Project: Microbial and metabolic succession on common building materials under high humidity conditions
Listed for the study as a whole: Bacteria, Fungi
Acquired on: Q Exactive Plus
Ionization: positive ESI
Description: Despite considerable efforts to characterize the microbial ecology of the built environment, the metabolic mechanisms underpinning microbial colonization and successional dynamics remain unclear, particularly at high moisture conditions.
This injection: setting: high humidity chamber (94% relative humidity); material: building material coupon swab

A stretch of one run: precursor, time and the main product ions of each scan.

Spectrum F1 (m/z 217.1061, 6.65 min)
Peak m/z                relative abundance (%)
===============================================
55.055                  5
69.070                  100
83.049                  13
83.086                  5
85.102                  4
89.060                  16
95.086                  5
101.060                 15
111.044                 46
111.117                 71
125.060                 10
129.070                 13
155.070                 72
173.080                 68
176.985                 11
217.105                 86

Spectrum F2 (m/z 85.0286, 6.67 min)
Peak m/z                relative abundance (%)
===============================================
56.965                  46
57.034                  9
67.017                  3
67.055                  7
85.029                  100

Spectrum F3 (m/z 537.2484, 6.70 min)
Peak m/z                relative abundance (%)
===============================================
149.045                 11
251.117                 43
269.128                 100
270.132                 9
281.051                 11
299.060                 18

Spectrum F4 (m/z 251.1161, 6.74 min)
Peak m/z                relative abundance (%)
===============================================
59.050                  14
81.070                  2
98.984                  6
101.060                 5
120.057                 6
149.023                 48
223.124                 8
232.927                 2
233.189                 2
236.094                 13
251.117                 100

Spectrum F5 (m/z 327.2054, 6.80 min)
Peak m/z                relative abundance (%)
===============================================
98.984                  84
327.205                 100

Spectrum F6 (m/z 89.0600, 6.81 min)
Peak m/z                relative abundance (%)
===============================================
56.965                  12
61.029                  28
72.045                  100
89.060                  7

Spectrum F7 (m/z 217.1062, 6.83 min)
Peak m/z                relative abundance (%)
===============================================
55.055                  9
57.070                  5
69.070                  100
71.086                  5
73.065                  9
83.050                  14
89.060                  21
101.060                 13
111.044                 49
111.117                 63
125.060                 9
129.055                 4
129.070                 12
129.127                 4
155.070                 77
173.080                 71
176.984                 12
217.105                 90

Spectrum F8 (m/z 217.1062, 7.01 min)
Peak m/z                relative abundance (%)
===============================================
55.055                  5
57.070                  6
69.070                  100
83.049                  15
89.060                  19
101.060                 13
111.044                 40
111.117                 74
129.054                 5
129.070                 13
155.070                 75
173.080                 64
217.105                 89

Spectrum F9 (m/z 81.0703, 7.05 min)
Peak m/z                relative abundance (%)
===============================================
53.039                  7
79.055                  71
81.070                  100

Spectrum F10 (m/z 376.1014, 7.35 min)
Peak m/z                relative abundance (%)
===============================================
70.066                  12
154.049                 100
155.054                 5
243.087                 12
263.139                 5

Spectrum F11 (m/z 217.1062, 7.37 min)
Peak m/z                relative abundance (%)
===============================================
55.055                  15
69.070                  100
79.055                  4
81.070                  6
83.050                  17
89.060                  19
97.101                  13
101.060                 6
107.086                 6
111.044                 33
111.117                 71
125.096                 5
129.055                 5
129.070                 14
155.070                 73
173.080                 68
189.054                 5
217.105                 71

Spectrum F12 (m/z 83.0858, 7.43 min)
Peak m/z                relative abundance (%)
===============================================
51.113                  10
51.510                  16
52.090                  14
53.218                  13
55.055                  100
64.562                  15
65.880                  12
66.639                  11

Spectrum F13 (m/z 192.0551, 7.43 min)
Peak m/z                relative abundance (%)
===============================================
59.050                  9
119.049                 10
162.054                 28
163.058                 100
164.061                 22
190.049                 5
192.055                 48

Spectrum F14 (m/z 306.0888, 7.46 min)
Peak m/z                relative abundance (%)
===============================================
140.070                 15
166.023                 30
167.026                 4
206.041                 7
219.049                 19
222.114                 5
230.054                 12
232.057                 39
233.060                 9
235.086                 7
246.049                 22
247.052                 5
249.102                 25
250.109                 100
251.113                 30
252.116                 7
259.080                 31
260.084                 8
268.120                 6
272.052                 38
273.055                 9
274.041                 14
275.045                 4
277.090                 8
287.075                 73
288.078                 23
306.089                 19

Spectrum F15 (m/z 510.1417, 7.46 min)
Peak m/z                relative abundance (%)
===============================================
140.070                 10
164.026                 10
208.060                 6
217.052                 5
230.060                 7
244.052                 4
249.102                 4
250.109                 23
257.083                 7
270.054                 4
272.046                 6
285.078                 45
286.081                 5
303.089                 100
304.092                 12

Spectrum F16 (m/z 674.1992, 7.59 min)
Peak m/z                relative abundance (%)
===============================================
60.081                  4
127.032                 11
185.098                 100
186.106                 20
223.060                 5
408.158                 13

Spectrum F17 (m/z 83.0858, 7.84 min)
Peak m/z                relative abundance (%)
===============================================
55.055                  100
56.050                  22

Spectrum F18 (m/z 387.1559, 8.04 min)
Peak m/z                relative abundance (%)
===============================================
137.059                 9
167.070                 6
195.064                 8
223.060                 18
273.123                 54
274.106                 100
275.109                 9

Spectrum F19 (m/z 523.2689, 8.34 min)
Peak m/z                relative abundance (%)
===============================================
120.081                 4
183.091                 8
185.106                 18
197.106                 14
198.114                 12
255.149                 9
267.111                 16
323.154                 7
340.179                 4
381.195                 9
451.212                 100
452.215                 21
465.229                 8

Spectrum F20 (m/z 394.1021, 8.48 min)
Peak m/z                relative abundance (%)
===============================================
313.060                 5
323.043                 12
341.054                 100
342.058                 19
359.065                 11

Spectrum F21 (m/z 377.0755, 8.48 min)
Peak m/z                relative abundance (%)
===============================================
269.070                 7
297.065                 11
299.045                 5
313.060                 22
323.043                 26
324.051                 5
341.054                 100
342.058                 16
359.063                 7
359.101                 5

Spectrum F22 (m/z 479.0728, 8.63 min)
Peak m/z                relative abundance (%)
===============================================
195.065                 46
211.016                 10
223.059                 100
229.026                 27
241.070                 9
257.022                 12

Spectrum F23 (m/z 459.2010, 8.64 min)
Peak m/z                relative abundance (%)
===============================================
185.107                 10
186.110                 8
198.113                 7
199.118                 5
223.060                 5
385.201                 18
386.204                 100
387.207                 20
400.220                 7

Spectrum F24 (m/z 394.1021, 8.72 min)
Peak m/z                relative abundance (%)
===============================================
155.010                 9
222.148                 7
223.152                 6
323.045                 8
341.053                 100
342.056                 16
359.063                 11

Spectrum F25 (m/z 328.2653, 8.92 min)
Peak m/z                relative abundance (%)
===============================================
75.027                  100
76.026                  4
93.037                  36
98.984                  48
117.073                 20
286.218                 10
304.230                 17
311.137                 9

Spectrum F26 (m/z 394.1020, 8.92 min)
Peak m/z                relative abundance (%)
===============================================
155.010                 16
272.068                 14
287.090                 33
299.054                 38
323.044                 8
335.053                 8
341.054                 100
342.058                 19
359.064                 8

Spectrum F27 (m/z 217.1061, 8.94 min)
Peak m/z                relative abundance (%)
===============================================
55.055                  7
67.055                  7
67.951                  4
69.070                  66
81.070                  4
83.049                  20
89.060                  7
95.085                  5
97.101                  8
100.056                 4
101.060                 9
107.086                 6
109.101                 6
111.044                 49
111.080                 5
111.117                 34
129.054                 5
129.070                 5
129.127                 5
155.070                 72
161.096                 5
173.080                 76
199.096                 5
217.105                 100

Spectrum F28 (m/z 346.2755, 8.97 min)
Peak m/z                relative abundance (%)
===============================================
75.027                  100
93.037                  33
117.073                 22
165.054                 6
209.044                 47
230.211                 5
242.229                 4
286.218                 36
287.222                 7
304.229                 69
305.232                 11

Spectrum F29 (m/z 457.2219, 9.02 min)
Peak m/z                relative abundance (%)
===============================================
185.107                 12
185.132                 7
197.107                 7
198.114                 8
219.065                 12
229.085                 6
231.136                 13
361.178                 7
385.201                 100
386.204                 16
399.218                 4
439.138                 10

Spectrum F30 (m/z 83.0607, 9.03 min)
Peak m/z                relative abundance (%)
===============================================
55.055                  81
56.050                  45
63.033                  17
63.947                  17
83.061                  100

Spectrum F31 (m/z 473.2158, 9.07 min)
Peak m/z                relative abundance (%)
===============================================
144.101                 7
169.049                 4
185.132                 19
213.126                 5
231.138                 8
236.148                 100
237.151                 10
299.126                 7
395.182                 5
454.352                 11

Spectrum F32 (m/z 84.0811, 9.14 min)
Peak m/z                relative abundance (%)
===============================================
56.050                  24
67.055                  5
80.082                  4
84.081                  100

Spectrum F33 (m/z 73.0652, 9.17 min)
Peak m/z                relative abundance (%)
===============================================
51.169                  7
55.055                  7
56.050                  10
60.265                  7
69.570                  6
73.065                  100

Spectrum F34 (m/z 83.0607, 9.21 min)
Peak m/z                relative abundance (%)
===============================================
54.942                  26
55.055                  100
83.061                  54

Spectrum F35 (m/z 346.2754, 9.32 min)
Peak m/z                relative abundance (%)
===============================================
75.026                  100
93.037                  27
117.073                 23
230.211                 5
242.229                 5
286.218                 46
287.221                 7
304.229                 58
305.232                 9

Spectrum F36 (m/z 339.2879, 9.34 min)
Peak m/z                relative abundance (%)
===============================================
55.055                  51
57.034                  29
57.070                  30
67.055                  63
69.070                  100
71.086                  13
79.055                  28
81.070                  85
83.049                  17
83.086                  86
93.070                  40
95.086                  100
97.065                  10
97.101                  64
107.086                 45
109.101                 61
111.080                 12
111.117                 15
121.101                 65
123.117                 27
125.096                 8
135.116                 59
149.132                 39
163.147                 9
265.253                 8
303.230                 10
321.241                 23
339.286                 76

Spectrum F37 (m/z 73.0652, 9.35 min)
Peak m/z                relative abundance (%)
===============================================
52.365                  9
56.050                  37
73.065                  100

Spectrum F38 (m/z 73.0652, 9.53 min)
Peak m/z                relative abundance (%)
===============================================
56.050                  27
62.692                  17
69.951                  19
70.138                  18
71.017                  16
73.065                  100

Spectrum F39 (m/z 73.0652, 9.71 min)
Peak m/z                relative abundance (%)
===============================================
56.050                  30
60.263                  10
73.065                  100

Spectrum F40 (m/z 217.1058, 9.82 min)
Peak m/z                relative abundance (%)
===============================================
55.055                  2
69.070                  16
83.049                  9
87.119                  2
89.060                  2
101.060                 4
111.044                 21
111.117                 9
119.085                 11
148.825                 2
155.070                 41
173.080                 29
179.869                 2
198.243                 2
199.095                 3
217.105                 100

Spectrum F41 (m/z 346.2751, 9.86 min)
Peak m/z                relative abundance (%)
===============================================
75.027                  100
93.037                  33
117.073                 21
230.211                 5
242.229                 5
286.219                 39
287.221                 5
304.229                 62
305.232                 8

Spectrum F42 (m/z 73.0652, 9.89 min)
Peak m/z                relative abundance (%)
===============================================
53.143                  9
55.030                  9
56.050                  15
67.635                  11
73.065                  100

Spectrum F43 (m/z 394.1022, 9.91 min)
Peak m/z                relative abundance (%)
===============================================
69.070                  4
81.070                  4
95.086                  10
155.009                 17
313.059                 4
323.044                 12
341.054                 100
342.057                 18
359.065                 9
376.256                 4

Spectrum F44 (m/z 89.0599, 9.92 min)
Peak m/z                relative abundance (%)
===============================================
61.029                  6
72.045                  100
72.081                  11
85.959                  5
89.060                  13

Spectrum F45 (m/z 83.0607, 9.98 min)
Peak m/z                relative abundance (%)
===============================================
55.055                  100
56.050                  26
83.061                  37

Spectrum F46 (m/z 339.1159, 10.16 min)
Peak m/z                relative abundance (%)
===============================================
55.055                  8
57.071                  16
83.050                  100
84.053                  12
151.075                 9
199.015                 28
239.047                 6

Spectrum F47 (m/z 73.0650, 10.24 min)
Peak m/z                relative abundance (%)
===============================================
56.050                  27
60.001                  12
63.540                  14
66.943                  12
71.432                  12
73.065                  100

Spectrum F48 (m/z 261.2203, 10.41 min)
Peak m/z                relative abundance (%)
===============================================
60.905                  7
67.055                  13
72.920                  8
79.055                  9
81.070                  31
93.070                  19
95.086                  29
105.070                 8
107.086                 19
109.101                 8
119.085                 10
121.101                 32
131.086                 11
135.116                 17
145.101                 18
147.117                 10
149.132                 17
154.915                 8
159.949                 8
161.132                 10
163.148                 16
173.133                 15
177.163                 10
187.148                 13
201.166                 8
243.210                 100
249.981                 9
261.219                 88

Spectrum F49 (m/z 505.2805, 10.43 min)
Peak m/z                relative abundance (%)
===============================================
376.223                 100
377.227                 16
455.740                 4
505.281                 12

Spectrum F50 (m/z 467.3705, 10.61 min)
Peak m/z                relative abundance (%)
===============================================
114.091                 30
121.064                 4
138.025                 3
150.927                 3
158.944                 3
175.179                 4
195.067                 5
223.060                 7
253.843                 3
427.873                 4
467.369                 100

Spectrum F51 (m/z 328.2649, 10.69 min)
Peak m/z                relative abundance (%)
===============================================
75.027                  100
93.037                  34
117.073                 21
286.218                 10
304.229                 17
